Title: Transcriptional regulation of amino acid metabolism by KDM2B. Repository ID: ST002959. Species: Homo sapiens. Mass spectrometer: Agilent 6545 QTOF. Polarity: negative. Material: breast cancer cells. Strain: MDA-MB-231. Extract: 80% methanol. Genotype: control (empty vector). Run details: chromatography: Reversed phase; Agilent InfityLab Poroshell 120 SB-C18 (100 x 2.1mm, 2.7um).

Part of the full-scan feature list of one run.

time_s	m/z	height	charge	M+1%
890	647.055	6.7e4	-	-
890	358.232	5.1e4	-	-
890	625.010	4.1e4	-	-
890	639.068	3.6e4	-	-
891	501.037	8.4e4	-	-
891	451.002	6.0e4	-	-
891	571.021	5.7e4	-	-
891	201.149	5.1e4	-	-
891	747.046	4.5e4	-	-
891	475.021	5.9e4	-	-
891	729.019	4.8e4	-	-
891	743.036	4.5e4	-	-
892	343.213	5.7e4	-	-
892	278.052	4.3e4	-	-
893	431.014	5.1e4	-	-
893	465.018	6.8e4	-	-
893	511.140	3.9e4	-	-
894	249.153	6.4e4	-	-
894	161.044	5.5e4	-	-
894	535.002	6.9e4	-	-
894	511.021	6.6e4	-	-
894	463.001	5.5e4	-	-
894	521.024	4.8e4	-	-
894	617.005	4.5e4	-	-
895	637.012	8.5e4	-	-
895	545.006	6.5e4	-	-
895	593.044	6.2e4	-	-
895	557.006	4.0e4	-	-
896	206.050	9.0e4	-	-
896	561.017	6.6e4	1	34
896	502.995	5.7e4	-	-
896	595.021	4.8e4	-	-
896	385.011	4.1e4	-	-
896	334.996	4.0e4	-	-
896	615.048	8.6e4	-	-
896	351.009	6.2e4	-	-
896	671.035	3.6e4	-	-
897	173.027	1.6e5	-	-
897	103.023	8.7e4	-	-
897	393.098	8.0e4	-	-
897	411.008	5.2e4	-	-
897	287.039	4.9e4	-	-
897	315.255	3.8e4	-	-
897	285.126	2.5e5	1	20
897	343.159	5.7e4	-	-
897	603.008	5.1e4	-	-
897	623.036	4.1e4	-	-
897	377.257	3.9e4	-	-
897	252.967	3.6e4	-	-
898	163.039	7.3e4	-	-
899	333.080	9.4e4	-	-
899	431.015	4.7e4	-	-
899	239.067	4.7e4	-	-
899	669.017	8.4e4	-	-
899	479.015	5.3e4	-	-
899	353.180	5.2e4	-	-
899	418.996	4.0e4	-	-
900	115.919	3.7e4	-	-
900	341.179	1.1e5	1	26
900	466.996	5.4e4	-	-
900	617.026	4.9e4	-	-
900	621.037	4.5e4	-	-
900	278.051	4.4e4	-	-
900	463.021	4.4e4	-	-
901	531.007	6.4e4	1	21
901	627.049	4.9e4	-	-
901	645.038	4.8e4	-	-
901	238.037	3.9e4	-	-
902	160.976	5.2e4	-	-
902	543.008	5.2e4	-	-
902	557.025	4.9e4	-	-
902	497.025	4.8e4	-	-
903	184.983	4.3e4	-	-
903	315.182	4.5e4	-	-
903	364.068	4.5e4	-	-
904	311.132	1.2e5	-	-
904	287.223	8.5e4	-	-
904	162.981	6.4e4	-	-
904	488.999	5.1e4	-	-
904	447.009	4.7e4	-	-
904	464.999	4.6e4	-	-
904	241.181	4.5e4	-	-
904	194.030	5.8e4	-	-
904	471.008	5.1e4	-	-
904	623.035	4.2e4	-	-
904	146.011	3.9e4	-	-
905	595.042	5.6e4	-	-
905	775.041	4.0e4	-	-
905	565.050	5.4e4	-	-
905	679.021	5.0e4	-	-
905	499.020	4.8e4	-	-
905	477.018	4.4e4	-	-
905	677.045	3.9e4	-	-
906	511.002	5.7e4	-	-
906	571.040	5.2e4	-	-
906	715.041	6.9e4	-	-
906	497.006	5.0e4	-	-
906	301.012	4.4e4	-	-
906	371.015	4.0e4	-	-
906	395.013	3.7e4	-	-
